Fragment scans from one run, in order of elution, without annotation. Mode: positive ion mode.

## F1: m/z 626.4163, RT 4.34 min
626.423 999
624.421 95
623.421 100
560.775 100
509.824 89
487.865 93
424.895 118
411.077 85
392.874 97
288.916 91
270.983 129
250.180 85
226.945 119
141.063 82

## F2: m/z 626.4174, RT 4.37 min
626.423 999
623.398 58
575.247 66
541.877 61
530.283 61
513.912 61
486.995 57
379.262 63
354.898 61
308.867 57
288.926 75
250.176 80
227.963 85
107.969 62

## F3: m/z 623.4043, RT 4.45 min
587.303 375
539.145 471
514.542 519
495.077 355
451.182 375
434.277 432
383.235 355
379.269 999
369.899 355
353.103 442
301.190 394
275.181 375
244.134 394
173.897 394

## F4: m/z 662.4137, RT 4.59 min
660.401 631
642.237 618
585.759 697
570.760 710
567.375 697
559.081 631
528.832 592
510.085 605
434.297 618
413.245 697
384.790 868
347.154 592
304.946 723
226.947 999

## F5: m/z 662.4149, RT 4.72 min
659.384 512
634.242 444
565.125 435
540.600 453
456.316 999
422.835 470
416.304 410
414.304 435
414.256 666
413.255 666
345.680 487
339.695 478
339.125 478
178.121 487

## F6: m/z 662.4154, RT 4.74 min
662.423 999
564.515 21
556.339 21
503.342 20
456.326 67
421.089 19
414.260 39
413.255 48
382.214 21
340.207 20
339.711 25
324.963 22
272.160 19
123.046 21

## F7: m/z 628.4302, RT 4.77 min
628.438 999
626.263 61
603.830 59
593.734 57
555.782 47
547.927 51
419.273 47
385.230 57
379.265 108
357.258 64
306.184 47
260.074 53
211.124 69
140.074 63

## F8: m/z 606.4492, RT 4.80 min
590.432 65
589.427 50
513.777 30
477.358 52
476.345 289
365.311 32
364.268 132
363.262 401
356.817 34
251.182 276
250.180 999
244.195 40
222.184 86
119.085 32

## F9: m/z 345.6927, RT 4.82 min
325.178 999
311.174 661
295.162 661
290.150 802
285.255 746
279.213 746
278.927 661
273.163 704
253.121 661
235.110 915
200.084 661
171.047 675
159.060 746
140.149 704

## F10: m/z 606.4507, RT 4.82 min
589.432 239
477.348 126
476.343 178
450.868 51
398.834 49
364.269 191
363.266 439
363.120 49
251.186 218
250.179 999
222.182 99
196.131 97
137.098 61
86.099 51

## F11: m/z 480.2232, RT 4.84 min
480.229 396
478.350 49
478.233 999
477.356 37
251.185 50

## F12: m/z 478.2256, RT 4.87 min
478.232 999
476.346 164
475.470 13
475.338 61
474.333 40
405.071 12
364.271 26
363.259 34
362.254 35
251.179 21
250.179 69
248.167 36
206.151 13
196.128 19

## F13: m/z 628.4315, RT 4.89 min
580.847 485
578.753 524
534.188 601
484.128 504
380.272 495
379.271 999
339.191 514
337.218 475
323.208 553
281.039 524
266.187 786
210.094 485
192.133 466
133.099 504

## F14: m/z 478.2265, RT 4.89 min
478.233 999
476.347 107
460.278 19
453.298 18
441.072 17
419.706 19
377.950 22
368.228 18
356.807 27
251.188 19
250.180 60
249.167 30
222.187 18
208.941 17

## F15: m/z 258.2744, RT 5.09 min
256.301 960
256.264 999
242.259 663
239.168 475
208.929 465
196.927 564
189.162 722
187.150 416
132.086 504
125.097 455
117.999 504
110.112 544
107.084 544
101.955 554

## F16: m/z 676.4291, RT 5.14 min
674.437 760
634.368 575
598.765 500
585.885 543
570.785 532
570.300 651
428.271 619
427.276 999
354.105 489
346.202 521
309.197 478
218.119 543
209.039 478
185.041 489

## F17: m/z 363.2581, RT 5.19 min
363.263 999
361.045 77
347.221 89
340.213 115
339.712 236
283.165 65
253.188 64
251.182 244
250.181 475
236.054 76
222.184 170
220.956 64
215.131 77
147.080 68

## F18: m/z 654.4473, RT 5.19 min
637.429 49
478.354 37
477.351 155
476.348 578
364.267 150
363.264 777
251.183 192
250.181 999
222.185 88

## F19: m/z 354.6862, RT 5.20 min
338.682 682
332.182 999
331.189 841
323.007 888
301.104 682
273.832 698
253.872 729
250.177 666
233.043 809
197.094 888
187.041 714
178.020 682
165.001 793
132.093 745

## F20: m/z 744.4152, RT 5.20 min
699.414 104
693.419 70
691.032 72
678.444 78
677.444 344
676.439 999
595.258 73
456.928 67
454.545 69
430.944 69
409.252 75
364.175 83
339.176 67
218.110 70

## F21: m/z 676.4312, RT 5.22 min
676.441 999
674.435 10
673.934 30
673.432 24
470.339 6
427.267 17
396.226 6
347.709 9
347.205 11
346.707 17

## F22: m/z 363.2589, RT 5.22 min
363.263 999
346.713 57
340.218 65
339.709 52
306.682 61
297.694 51
293.928 58
252.766 52
252.191 99
251.183 158
250.180 700
222.187 97
158.960 59
147.941 52

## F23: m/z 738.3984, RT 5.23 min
722.463 81
694.404 228
693.478 106
693.409 403
692.407 999
677.446 118
676.443 137
674.408 91
564.354 83
545.339 147
443.230 127
432.254 101
419.224 83
196.139 88

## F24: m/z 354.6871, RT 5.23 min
354.692 999
310.157 78
299.130 78
270.090 80
265.063 90
259.125 84
250.181 93
222.181 80
196.131 107
195.096 80
164.015 105
150.027 77
129.965 78
90.991 80

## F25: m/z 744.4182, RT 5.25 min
740.417 39
698.441 53
698.409 40
693.418 77
692.401 45
679.452 46
678.452 102
677.443 417
676.440 999
676.267 35
427.256 39
314.172 38
152.065 38
54.908 37

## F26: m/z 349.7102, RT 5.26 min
349.712 130
348.209 70
347.707 456
347.208 999
346.704 402
340.204 45
339.709 57
330.153 41
289.159 40
250.181 49
224.065 43
200.084 54
197.138 41
196.131 39

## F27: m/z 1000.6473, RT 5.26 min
866.330 48
822.350 71
725.306 48
698.421 50
676.442 183
675.432 99
674.934 112
674.435 468
674.002 91
673.935 812
673.432 999
667.446 46
348.709 48
346.708 89

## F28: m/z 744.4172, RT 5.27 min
724.427 49
709.385 46
700.439 46
698.417 46
695.412 53
694.400 76
692.403 107
681.430 64
678.443 74
677.442 434
676.441 999
566.347 43
517.344 43
346.702 43

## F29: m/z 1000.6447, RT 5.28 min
698.420 40
678.434 39
676.438 74
675.437 54
674.933 223
674.435 444
674.081 40
674.018 35
673.935 861
673.431 999
667.467 35
662.253 39
347.213 80
346.706 120

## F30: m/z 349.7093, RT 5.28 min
349.713 153
347.709 485
347.208 999
346.706 380
339.703 45
320.180 33
275.167 32
259.170 34
237.168 31
226.138 45
224.065 44
204.036 62
196.132 54
170.044 36

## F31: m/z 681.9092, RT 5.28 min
679.448 383
678.543 45
678.448 999
677.447 113
363.256 31
355.698 43
355.193 55
354.694 217
335.145 37

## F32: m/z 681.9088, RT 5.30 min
679.448 383
678.447 999
677.441 115
355.193 72
354.692 204
353.702 42
250.180 53
196.127 35

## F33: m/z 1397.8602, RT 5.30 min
1352.896 58
746.442 91
745.425 516
744.423 459
744.340 90
739.418 160
738.414 203
698.430 98
694.422 66
693.403 81
692.405 89
678.445 185
677.442 310
676.442 999

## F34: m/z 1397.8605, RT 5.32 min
1352.854 58
745.424 149
744.425 396
744.361 84
741.409 59
740.411 62
739.413 146
738.409 176
698.416 120
694.412 75
693.409 76
692.411 125
677.444 424
676.440 999

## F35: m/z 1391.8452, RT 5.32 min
744.430 307
742.390 85
740.402 93
739.411 297
738.411 561
735.405 72
698.424 80
694.416 91
693.402 249
692.407 566
678.464 108
677.440 106
676.439 999
667.642 70

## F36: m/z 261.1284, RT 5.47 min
261.131 999
259.280 247
259.078 113
243.170 40
233.085 39
231.768 39
228.062 42
213.854 46
213.156 43
210.125 46
199.997 40
181.125 43
180.945 52
109.956 50

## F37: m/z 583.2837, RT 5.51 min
581.363 999
498.247 230
496.946 310
488.865 224
468.982 294
466.864 267
454.315 326
418.165 230
399.192 230
383.207 230
347.106 240
321.050 235
246.156 262
132.979 272

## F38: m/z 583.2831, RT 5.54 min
583.292 999
581.364 105
580.328 26
521.171 25
517.868 33
497.248 25
437.251 25
386.197 26
325.056 25
297.931 25
285.091 26
246.187 25
219.158 25
201.101 42

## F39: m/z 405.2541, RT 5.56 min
403.234 999
389.163 676
387.121 799
347.084 738
323.229 630
318.910 692
313.185 707
277.894 676
269.139 861
239.889 615
226.957 692
220.929 876
217.159 722
149.015 630

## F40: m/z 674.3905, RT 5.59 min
674.400 999
670.437 50
612.956 51
604.779 48
571.778 58
545.730 49
414.223 48
407.197 55
386.780 48
322.825 48
306.191 59
303.203 47
246.181 49
192.141 47

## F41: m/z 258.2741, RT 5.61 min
256.301 587
256.261 999
255.142 464
254.952 556
228.143 453
215.926 494
215.099 577
206.114 484
196.871 433
191.138 464
189.157 443
145.043 474
103.956 433
71.966 608

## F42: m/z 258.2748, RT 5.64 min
256.274 999
218.940 557
216.942 685
214.755 616
208.182 790
191.163 580
180.135 580
138.939 604
132.986 569
127.075 523
121.100 639
119.089 546
74.037 580
56.908 546

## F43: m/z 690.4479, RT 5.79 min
690.458 999
688.857 45
687.213 43
655.724 46
554.319 52
441.278 81
431.039 43
419.363 46
413.268 48
370.669 46
330.925 69
296.902 45
250.179 54
226.946 61

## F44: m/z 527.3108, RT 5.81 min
527.319 999
525.288 109
495.178 48
478.456 48
457.933 42
402.875 41
384.740 48
371.163 62
345.303 49
335.743 41
319.195 42
288.914 48
240.855 44
120.991 46

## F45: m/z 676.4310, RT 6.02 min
676.441 999
674.459 122
673.422 79
646.509 69
627.407 94
586.205 64
538.338 64
496.871 64
495.358 64
429.877 69
427.284 66
304.990 73
269.204 73
268.952 64

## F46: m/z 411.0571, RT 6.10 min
409.066 530
371.164 104
256.989 243
255.996 152
254.991 696
253.996 105
252.995 999
191.015 137
189.023 101
181.041 180
155.045 139
153.049 105
140.053 205
122.976 87

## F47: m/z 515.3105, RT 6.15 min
513.367 608
513.317 654
512.824 987
512.307 999
485.807 620
415.897 551
403.938 539
384.888 608
303.158 539
284.885 585
265.135 563
147.080 827
139.021 700
132.986 563

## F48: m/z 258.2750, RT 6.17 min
258.279 999
256.299 127
256.262 41
240.267 36
235.095 37
165.131 41
156.889 35
149.137 35
147.182 48
140.145 39
129.988 39
123.119 45
121.100 34
109.100 45

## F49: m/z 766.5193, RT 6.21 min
679.418 803
673.563 696
577.135 696
494.310 856
476.314 731
394.857 999
363.204 749
332.196 963
308.871 731
299.179 821
247.207 963
226.945 714
158.964 731
117.093 821

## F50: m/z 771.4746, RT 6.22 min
768.531 999
694.724 775
574.689 844
459.817 775
445.127 965
439.063 792
364.259 844
335.225 844
301.017 775
227.203 792
226.950 896
165.016 896
156.993 999
128.953 775

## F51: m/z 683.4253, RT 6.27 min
681.456 918
681.306 774
679.467 757
649.251 757
644.326 790
620.870 918
575.348 757
551.062 790
430.940 774
331.176 741
267.900 741
266.169 806
265.958 999
134.093 838

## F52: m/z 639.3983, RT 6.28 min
555.561 555
553.299 999
514.274 494
507.145 434
404.939 434
376.944 464
359.228 454
350.176 434
294.926 454
292.896 504
233.097 504
226.954 474
214.119 424
184.107 454

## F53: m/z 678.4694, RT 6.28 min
678.474 999
675.399 296
661.448 717
535.319 414
474.888 256
420.179 256
413.401 315
412.819 296
384.903 315
363.253 322
359.281 289
291.222 309
287.157 263
119.061 309

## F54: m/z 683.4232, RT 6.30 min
683.433 999
681.444 63
629.734 35
602.637 37
599.280 36
569.800 38
489.243 36
477.112 45
435.230 36
430.873 39
421.828 39
256.983 35
226.949 45
210.122 38

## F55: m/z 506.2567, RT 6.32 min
432.842 555
430.824 530
428.814 555
372.936 567
371.155 999
330.045 530
318.956 617
300.968 567
283.868 666
265.942 814
226.954 752
225.021 641
221.190 641
164.106 641

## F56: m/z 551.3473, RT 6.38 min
551.355 999
522.353 27
443.331 26
405.231 27
380.352 32
303.145 26
287.145 59
231.175 30
183.108 29
177.111 27
171.058 30
165.123 29
155.069 36
142.053 26

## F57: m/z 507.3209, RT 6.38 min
439.155 786
427.077 819
421.221 966
381.184 999
313.221 721
225.132 852
200.095 885
192.098 885
187.117 982
184.108 753
171.063 753
164.108 885
128.962 835
77.101 868

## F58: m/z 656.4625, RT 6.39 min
544.806 38
479.371 116
478.362 384
367.287 58
366.285 101
365.280 643
253.199 222
252.195 999
244.145 40
224.199 107
196.136 76
171.209 49
139.110 96
56.021 37

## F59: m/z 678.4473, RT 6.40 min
678.456 999
676.440 8
674.369 6
662.460 8
453.246 6
428.268 9
427.268 7
355.131 6
345.276 6
305.223 6
281.138 7
274.176 11
253.194 7
240.147 6

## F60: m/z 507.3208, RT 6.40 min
507.328 999
505.465 45
505.264 64
504.249 57
422.212 57
409.795 55
399.247 45
307.223 45
276.125 45
259.123 54
243.125 54
177.118 46
171.061 50
155.069 52

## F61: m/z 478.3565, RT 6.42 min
478.362 999
476.299 74
459.351 77
450.244 85
435.334 71
366.284 84
365.282 221
328.741 72
253.200 241
252.196 808
224.198 72
198.112 84
196.130 84
171.141 72

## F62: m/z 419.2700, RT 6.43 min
419.275 999
395.245 63
371.695 74
350.887 44
347.729 44
335.170 46
325.709 55
203.190 49
202.082 43
189.066 43
174.033 42
171.060 47
155.067 40
140.911 55

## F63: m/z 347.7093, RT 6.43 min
347.714 999
345.273 86
317.681 82
295.182 83
278.900 89
269.139 85
267.952 79
245.962 77
217.895 74
209.096 76
196.134 127
185.089 74
154.089 74
122.063 73

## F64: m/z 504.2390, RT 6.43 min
486.353 784
485.354 999
444.715 696
421.225 708
401.210 607
356.190 658
313.277 759
249.191 784
243.124 607
228.131 620
211.133 582
146.080 620
121.065 620
111.039 721

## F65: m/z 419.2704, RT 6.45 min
417.315 585
417.171 999
416.734 743
384.724 755
380.360 609
362.278 633
350.891 707
348.219 621
347.714 694
340.218 731
222.147 755
164.104 633
149.019 670
112.047 633

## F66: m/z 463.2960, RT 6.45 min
463.302 999
425.946 39
419.175 32
383.148 40
377.208 47
369.883 34
337.157 37
335.076 39
323.300 40
243.121 45
218.063 32
214.918 39
165.091 36
158.967 34

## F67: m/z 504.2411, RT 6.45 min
504.247 999
485.343 164
460.013 87
445.660 96
441.309 71
435.230 71
410.847 68
403.254 66
353.240 74
325.203 68
307.226 82
292.160 88
259.112 69
213.872 63

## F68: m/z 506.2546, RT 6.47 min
504.248 999
496.317 79
467.820 82
463.203 89
437.243 79
392.433 84
360.217 120
335.145 85
288.918 123
270.905 77
243.118 79
226.958 81
214.117 84
98.870 76

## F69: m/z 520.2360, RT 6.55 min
520.243 999
503.279 49
488.217 43
449.981 44
409.884 43
395.205 62
379.735 50
363.207 43
349.189 43
316.880 69
307.226 44
289.181 50
247.053 67
201.070 47

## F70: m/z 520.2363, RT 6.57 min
520.243 999
517.754 10
517.363 20
476.072 10
458.929 11
458.839 10
456.740 12
391.916 12
386.192 11
376.905 10
226.957 11
164.081 14
162.091 11
136.077 10

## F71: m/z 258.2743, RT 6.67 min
256.303 732
256.264 999
240.257 495
239.137 419
203.857 380
198.894 533
189.164 552
163.147 362
153.068 466
145.124 428
140.913 466
139.982 380
107.047 466
44.981 504

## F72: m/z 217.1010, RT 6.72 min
217.105 999
215.131 66
215.091 124
200.932 75
181.982 50
141.988 56

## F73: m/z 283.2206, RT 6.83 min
283.221 400
252.199 340
251.204 999
224.219 200
223.210 298
215.171 168
205.193 252
192.146 175
167.139 175
151.114 175
137.132 263
123.119 168
109.104 196
97.112 203

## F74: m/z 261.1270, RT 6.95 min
261.131 999
259.280 202
259.120 55
258.276 48
244.202 48
238.891 52
229.248 57
213.241 56
206.944 56
160.083 57
139.150 47
117.108 45
117.089 73
98.959 50

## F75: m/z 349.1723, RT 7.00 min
347.258 716
341.309 799
318.161 666
309.201 700
308.295 999
302.982 716
285.235 666
278.778 650
246.097 833
220.926 733
219.099 716
215.108 783
162.972 666
125.059 866

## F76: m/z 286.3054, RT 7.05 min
284.331 999
269.308 102
268.296 143
265.900 71
220.937 164
199.198 79
197.225 104
194.030 79
177.118 78
172.174 79
169.114 78
160.991 79
157.123 74
126.844 72

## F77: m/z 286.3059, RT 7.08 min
284.330 999
284.292 395
284.053 95
279.103 89
269.306 117
268.298 95
265.877 93
265.092 91
264.111 140
205.212 122
198.222 107
172.069 124
112.152 122
97.105 128

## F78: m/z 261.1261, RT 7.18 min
261.129 999
259.283 189
259.076 70
258.279 72
242.109 48
236.953 46
208.141 58
206.963 37
190.986 40
189.025 50
176.964 36
176.007 39
148.018 50
123.008 38

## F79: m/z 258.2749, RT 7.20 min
256.258 957
240.153 635
233.148 468
219.034 489
211.063 603
207.169 728
189.162 624
180.220 583
170.927 479
155.103 468
153.119 635
149.129 458
138.137 510
133.104 999

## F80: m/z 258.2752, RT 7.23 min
256.263 999
245.155 591
242.959 633
242.110 746
226.187 577
216.107 788
211.263 901
192.964 774
189.163 633
179.953 633
129.052 605
127.151 591
123.086 690
100.934 619

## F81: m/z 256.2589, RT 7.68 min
256.263 999
254.065 23
246.012 23
236.935 20
215.207 26
213.075 21
204.970 30
189.080 23
187.000 20
183.107 26
165.123 23
163.984 22
141.955 24
141.086 20

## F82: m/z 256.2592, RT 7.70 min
243.174 811
214.880 623
207.169 623
200.199 681
190.171 637
187.060 840
178.922 681
156.109 637
140.926 651
123.112 666
115.956 637
103.076 782
102.094 999
95.089 738

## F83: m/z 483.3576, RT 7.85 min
481.261 999
472.355 237
442.302 192
439.214 180
438.834 176
430.292 209
421.228 196
351.861 213
344.154 180
322.217 188
264.924 225
227.219 176
168.067 188
166.092 192

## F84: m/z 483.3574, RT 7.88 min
481.265 999
413.259 347
405.191 368
345.070 340
342.177 340
320.387 418
311.146 333
294.950 361
232.120 411
200.095 397
177.115 340
166.089 425
153.095 368
127.144 368

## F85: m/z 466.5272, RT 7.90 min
466.533 999
464.782 85
464.294 79
463.776 94
463.281 129
443.301 56
436.235 43
421.345 43
415.799 48
397.237 45
348.122 58
276.966 43
270.977 46
262.929 52

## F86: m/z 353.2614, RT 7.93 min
353.265 999
351.312 88
331.917 81
300.924 79
288.920 73
286.076 91
272.930 71
263.242 76
251.124 84
230.059 84
211.205 93
209.119 78
140.001 73
129.047 81

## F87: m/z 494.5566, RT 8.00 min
491.301 580
471.771 451
455.304 379
413.810 419
413.272 411
388.041 403
379.949 387
327.188 411
304.828 379
288.921 999
283.171 435
246.897 379
226.946 363
158.960 363

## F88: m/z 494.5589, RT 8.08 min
494.565 999
492.546 84
492.343 59
479.384 63
463.276 70
462.771 69
424.897 92
359.232 70
290.925 64
289.919 65
288.919 134
272.950 67
226.953 83
195.970 64

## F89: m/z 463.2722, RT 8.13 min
461.482 857
461.315 816
461.230 734
447.232 877
392.886 714
391.837 877
389.721 999
345.927 795
333.147 836
273.012 918
271.068 714
225.078 877

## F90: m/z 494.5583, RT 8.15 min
494.566 999
437.238 53
430.176 44
430.143 44
362.919 47
362.044 43
357.916 55
291.814 51
288.921 66
272.092 52
252.166 55
226.952 112
194.044 43
133.090 45

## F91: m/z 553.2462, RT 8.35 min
551.436 290
551.350 999
542.823 261
480.997 329
454.374 267
401.853 255
366.724 341
315.182 267
312.298 261
288.924 255
226.942 403
199.128 307
188.068 312
87.021 250

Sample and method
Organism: Cyanobacteria
Instrument: maXis
Preparation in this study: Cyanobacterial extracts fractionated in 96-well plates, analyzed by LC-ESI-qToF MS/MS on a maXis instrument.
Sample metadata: method: LC-ESI-qToF MS/MS, maXis
Project: Cyanobacteria
MassIVE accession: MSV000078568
